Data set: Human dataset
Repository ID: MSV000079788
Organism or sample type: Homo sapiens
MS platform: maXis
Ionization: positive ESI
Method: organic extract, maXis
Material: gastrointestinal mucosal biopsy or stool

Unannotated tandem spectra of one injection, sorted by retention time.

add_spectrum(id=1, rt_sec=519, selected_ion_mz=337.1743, ms2={131.003: 32, 140.994: 40, 148.991: 40, 151.008: 32, 153.000: 31, 153.023: 48, 158.972: 26, 164.998: 66, 165.024: 35, 167.044: 26, 169.017: 26, 170.996: 100, 174.990: 28, 179.044: 31, 184.989: 49, 185.014: 77, 189.010: 43, 191.011: 27, 193.032: 29, 199.005: 54, 209.019: 28, 211.027: 32})

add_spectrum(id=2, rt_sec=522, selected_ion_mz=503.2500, ms2={107.083: 13, 129.067: 18, 133.063: 19, 143.081: 8, 171.113: 34, 172.118: 11, 175.013: 45, 227.043: 57, 228.049: 9, 231.072: 11, 239.037: 11, 243.080: 11, 257.053: 35, 258.055: 9, 283.103: 38, 284.110: 10, 313.116: 100, 314.121: 29, 369.179: 9, 391.128: 10, 447.190: 24, 448.193: 9})

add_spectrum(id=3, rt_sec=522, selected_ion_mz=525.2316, ms2={105.067: 4, 141.116: 3, 163.111: 4, 167.067: 3, 205.157: 4, 207.175: 3, 217.158: 4, 232.057: 3, 283.348: 5, 306.133: 4, 339.287: 5, 341.248: 4, 341.301: 6, 354.277: 4, 355.220: 4, 357.224: 5, 362.118: 4, 391.162: 15, 419.249: 4, 420.256: 3, 491.401: 4, 525.231: 100})

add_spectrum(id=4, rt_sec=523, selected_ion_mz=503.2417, ms2={119.080: 10, 129.067: 11, 133.060: 25, 156.088: 9, 157.073: 5, 171.111: 33, 175.010: 38, 176.014: 5, 227.040: 64, 228.043: 8, 231.073: 7, 239.036: 6, 257.051: 38, 283.101: 52, 284.102: 7, 313.110: 100, 314.115: 16, 315.116: 7, 369.172: 6, 447.179: 23, 448.186: 5, 503.242: 6})

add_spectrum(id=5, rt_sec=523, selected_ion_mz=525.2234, ms2={127.086: 3, 133.847: 3, 150.135: 3, 157.097: 2, 182.068: 3, 184.068: 3, 210.114: 2, 248.922: 2, 277.178: 2, 286.978: 3, 301.134: 2, 314.124: 2, 315.113: 3, 339.179: 3, 391.152: 10, 391.198: 3, 392.155: 3, 400.365: 3, 445.715: 3, 478.315: 4, 486.510: 3, 525.223: 100})

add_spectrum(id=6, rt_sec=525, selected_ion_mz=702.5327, ms2={126.053: 7, 135.114: 8, 155.142: 8, 184.070: 100, 219.203: 8, 236.238: 9, 263.229: 7, 265.248: 12, 266.253: 11, 266.282: 10, 279.262: 10, 311.251: 8, 313.264: 12, 337.272: 11, 339.283: 89, 339.334: 8, 340.286: 33, 341.288: 9, 364.256: 16, 365.265: 8, 561.514: 8, 563.528: 9})

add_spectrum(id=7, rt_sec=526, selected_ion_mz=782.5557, ms2={125.001: 2, 126.001: 2, 127.005: 3, 140.939: 2, 146.978: 14, 184.070: 100, 185.072: 9, 186.072: 2, 199.133: 2, 207.996: 2, 265.287: 2, 503.043: 2, 504.327: 2, 525.218: 4, 577.508: 5, 578.510: 3, 599.491: 8, 600.502: 3, 601.491: 2, 723.479: 5, 724.484: 4, 782.551: 11})

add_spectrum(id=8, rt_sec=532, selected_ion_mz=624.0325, ms2={125.991: 1, 269.936: 1, 289.941: 1, 290.926: 1, 291.939: 1, 331.954: 2, 351.959: 2, 393.970: 4, 413.973: 3, 415.970: 3, 416.954: 1, 455.987: 3, 475.991: 3, 477.989: 6, 540.005: 14, 541.007: 2, 558.014: 4, 622.029: 100, 622.110: 3, 624.033: 3})

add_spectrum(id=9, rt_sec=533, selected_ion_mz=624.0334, ms2={229.921: 1, 243.940: 1, 269.938: 1, 287.947: 1, 289.941: 2, 290.927: 1, 331.952: 3, 351.960: 2, 353.958: 2, 373.963: 2, 393.969: 4, 413.976: 2, 415.971: 3, 455.987: 3, 457.984: 1, 475.992: 3, 477.988: 6, 540.005: 16, 541.008: 2, 558.015: 5, 622.028: 100, 624.036: 4})

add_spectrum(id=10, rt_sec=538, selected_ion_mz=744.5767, ms2={107.088: 6, 125.000: 6, 133.068: 4, 138.079: 5, 181.025: 7, 184.072: 100, 185.075: 15, 254.244: 4, 266.258: 4, 267.264: 4, 282.277: 4, 302.250: 4, 310.286: 5, 339.287: 8, 370.984: 4, 409.781: 5, 460.263: 4, 464.332: 5, 603.535: 22, 604.531: 11, 606.576: 6, 744.583: 9})

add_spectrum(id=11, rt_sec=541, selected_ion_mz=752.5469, ms2={93.064: 16, 98.981: 18, 135.115: 20, 184.069: 100, 185.073: 22, 203.168: 16, 254.140: 18, 273.124: 18, 278.333: 18, 293.239: 16, 307.295: 18, 312.151: 19, 345.191: 16, 348.222: 16, 361.270: 76, 362.264: 20, 363.285: 21, 414.271: 16, 439.210: 16, 443.662: 17, 707.493: 31, 749.578: 16})

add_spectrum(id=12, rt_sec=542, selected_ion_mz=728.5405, ms2={97.095: 8, 105.066: 7, 109.098: 8, 110.100: 11, 121.096: 14, 133.096: 7, 137.127: 12, 147.114: 7, 149.131: 9, 184.068: 45, 307.170: 6, 307.291: 12, 337.264: 100, 338.267: 45, 339.282: 29, 340.287: 12, 363.276: 6, 390.266: 10, 392.282: 20, 393.342: 8, 591.536: 12, 669.457: 6})
